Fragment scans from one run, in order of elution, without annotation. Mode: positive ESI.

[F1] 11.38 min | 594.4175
90.987 16
210.083 17
211.086 84
212.089 30
236.239 21
262.251 20
264.268 67
280.263 23
309.333 28
310.310 40
327.340 22
592.402 41
592.547 27
594.419 100

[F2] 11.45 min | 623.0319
117.070 33
262.251 58
263.254 42
264.277 45
414.006 36
455.991 46
478.000 47
495.268 45
540.005 79
551.339 39
558.024 46
619.380 34
620.366 47
623.032 100

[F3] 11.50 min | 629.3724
137.013 5
151.122 6
268.147 5
284.050 4
313.276 5
317.209 5
328.310 4
373.224 5
399.243 5
461.369 5
531.472 6
547.577 4
592.494 5
629.372 100

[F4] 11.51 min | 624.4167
117.089 22
274.939 13
393.969 14
439.210 17
477.985 21
495.261 53
496.256 18
540.005 25
551.318 25
552.324 26
558.007 17
607.382 21
621.411 13
622.030 100

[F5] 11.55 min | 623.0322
79.053 25
134.065 24
212.087 28
264.266 26
282.277 29
351.987 27
393.975 42
477.992 28
495.266 55
540.005 100
551.336 25
619.373 35
620.372 61
623.038 44

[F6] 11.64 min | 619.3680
115.076 25
143.025 25
186.124 31
246.919 26
333.954 25
393.975 26
404.967 24
455.985 28
476.019 35
477.991 45
483.228 30
540.008 62
617.405 28
619.364 100

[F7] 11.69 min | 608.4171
149.134 8
151.041 10
224.070 9
242.995 9
263.160 9
282.276 15
293.204 10
373.150 8
415.352 8
501.366 9
569.993 8
580.410 9
606.574 9
608.416 100

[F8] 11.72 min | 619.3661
167.999 27
233.154 26
249.242 28
262.255 47
333.097 31
336.939 29
346.379 27
413.986 43
457.996 30
491.258 28
540.008 65
541.015 30
558.018 83
619.367 100

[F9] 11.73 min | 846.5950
176.135 5
177.083 5
184.076 5
202.836 5
235.168 6
244.125 5
258.149 9
260.164 100
260.215 6
261.169 42
262.140 8
262.171 5
562.555 5
842.710 5

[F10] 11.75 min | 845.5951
77.921 6
87.049 4
96.021 4
143.108 5
247.241 5
258.149 13
259.154 6
259.914 6
260.062 6
260.165 100
261.167 14
312.141 5
841.649 4

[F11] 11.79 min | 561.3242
88.077 17
89.063 17
216.928 17
264.270 35
282.279 29
283.284 19
310.309 33
325.321 15
411.280 16
504.310 16
515.323 27
559.380 72
559.522 60
561.329 100

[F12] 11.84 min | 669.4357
151.075 17
223.176 18
253.275 16
286.184 14
312.291 14
336.184 14
337.194 13
358.186 15
587.453 13
611.461 15
625.568 17
637.640 15
646.434 13
669.439 100

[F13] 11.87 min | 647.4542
244.177 11
250.249 12
264.272 18
535.330 31
536.331 31
537.331 12
576.493 15
577.498 23
591.393 27
608.420 100
609.425 38
610.437 12
645.412 11
645.596 10

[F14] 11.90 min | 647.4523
173.088 12
223.058 11
264.269 26
284.272 12
347.345 11
361.226 14
535.336 35
536.333 12
576.490 17
577.505 11
591.396 18
608.418 100
609.424 22
645.412 18

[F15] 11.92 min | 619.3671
250.971 19
263.254 26
285.271 22
310.990 22
312.303 22
393.973 21
455.199 20
475.995 21
540.003 57
573.360 21
577.280 24
594.398 19
617.400 20
619.365 100

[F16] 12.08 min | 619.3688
128.957 25
165.048 23
195.104 22
205.108 19
213.102 21
218.933 21
239.102 23
311.286 23
393.978 36
413.978 40
477.993 47
540.016 32
575.544 19
619.362 100

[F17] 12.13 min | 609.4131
110.102 20
137.083 16
137.136 13
156.078 18
189.157 14
216.922 13
251.153 15
308.300 14
353.125 13
435.309 16
447.337 21
606.403 14
607.538 13
609.408 100

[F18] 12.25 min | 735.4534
109.101 14
120.968 35
131.037 13
164.004 15
184.074 100
185.075 13
259.119 13
275.204 16
287.180 13
459.283 13
473.384 14
575.515 20
731.559 13
735.455 75

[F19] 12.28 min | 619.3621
121.098 30
191.958 22
228.971 22
391.963 23
411.997 30
415.409 29
415.976 25
475.994 23
540.004 40
541.006 22
607.211 25
616.467 22
617.684 23
619.366 100

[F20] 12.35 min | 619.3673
106.967 17
127.992 17
289.943 23
411.994 18
415.973 18
456.001 21
475.995 23
477.993 17
531.014 17
540.007 36
558.017 25
573.360 20
616.572 29
619.369 100

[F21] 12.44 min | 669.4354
87.046 18
162.045 11
183.211 13
186.121 10
336.205 13
339.157 10
355.295 12
474.821 13
551.234 12
589.179 10
594.915 10
598.402 14
666.599 16
669.435 100

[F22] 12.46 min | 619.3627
105.003 25
186.121 27
191.142 24
310.300 26
349.961 26
414.070 25
455.190 36
468.295 24
475.992 28
539.997 75
562.323 25
573.353 28
616.596 40
619.363 100

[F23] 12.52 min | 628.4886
124.082 10
267.023 10
283.263 12
296.150 11
359.015 10
427.761 11
437.199 12
457.288 10
560.503 100
561.353 11
561.504 45
562.496 12
625.293 11
626.391 11

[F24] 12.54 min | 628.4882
168.991 5
213.833 6
257.214 5
290.970 7
358.296 6
372.227 7
466.418 5
539.297 5
560.502 100
561.501 32
562.516 15
625.640 5
626.412 7
626.527 5

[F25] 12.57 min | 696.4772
153.125 9
203.125 13
229.138 8
256.128 8
260.158 8
287.185 8
343.260 10
560.500 100
560.585 10
561.507 32
562.520 13
649.427 8
694.268 8
694.640 14

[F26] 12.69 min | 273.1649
117.057 18
134.098 14
136.980 11
146.061 50
147.069 17
159.065 27
172.075 17
175.062 100
176.065 15
186.055 39
187.063 16
188.073 20
202.083 17
202.110 13

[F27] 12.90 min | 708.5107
495.267 68
496.270 30
551.328 87
552.331 32
554.334 8
607.391 100
608.397 60
609.400 26
663.456 67
664.456 33
665.449 8
705.464 8
705.511 7
708.510 7

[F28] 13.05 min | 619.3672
167.040 25
351.029 27
372.023 34
393.986 26
415.974 26
515.328 32
540.001 96
573.357 27
573.441 30
576.482 28
610.248 39
616.589 76
616.667 26
619.372 100

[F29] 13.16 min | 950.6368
128.855 4
216.922 5
284.161 10
286.179 100
287.183 30
288.195 71
289.198 33
582.915 4
682.823 4

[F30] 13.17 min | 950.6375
124.086 5
126.879 5
166.094 5
217.110 5
217.165 6
243.114 5
285.835 5
286.180 82
287.183 11
288.196 100
289.174 10
289.199 10
657.812 5
808.584 5

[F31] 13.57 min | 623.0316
247.935 10
353.957 13
393.973 24
395.963 9
413.975 22
414.949 10
416.960 11
455.986 10
475.992 33
477.987 36
540.009 85
541.012 15
558.017 29
623.033 100

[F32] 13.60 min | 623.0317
186.962 12
291.939 10
331.950 26
393.973 20
411.982 11
413.975 9
415.974 11
455.985 15
475.992 29
477.992 35
540.006 100
541.003 12
558.017 27
623.031 76

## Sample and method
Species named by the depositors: Homo sapiens
Mass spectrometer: maXis
Preparation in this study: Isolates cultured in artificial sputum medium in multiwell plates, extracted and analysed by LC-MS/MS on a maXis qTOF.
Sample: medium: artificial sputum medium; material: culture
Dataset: CF Strains ASM Media
Accession: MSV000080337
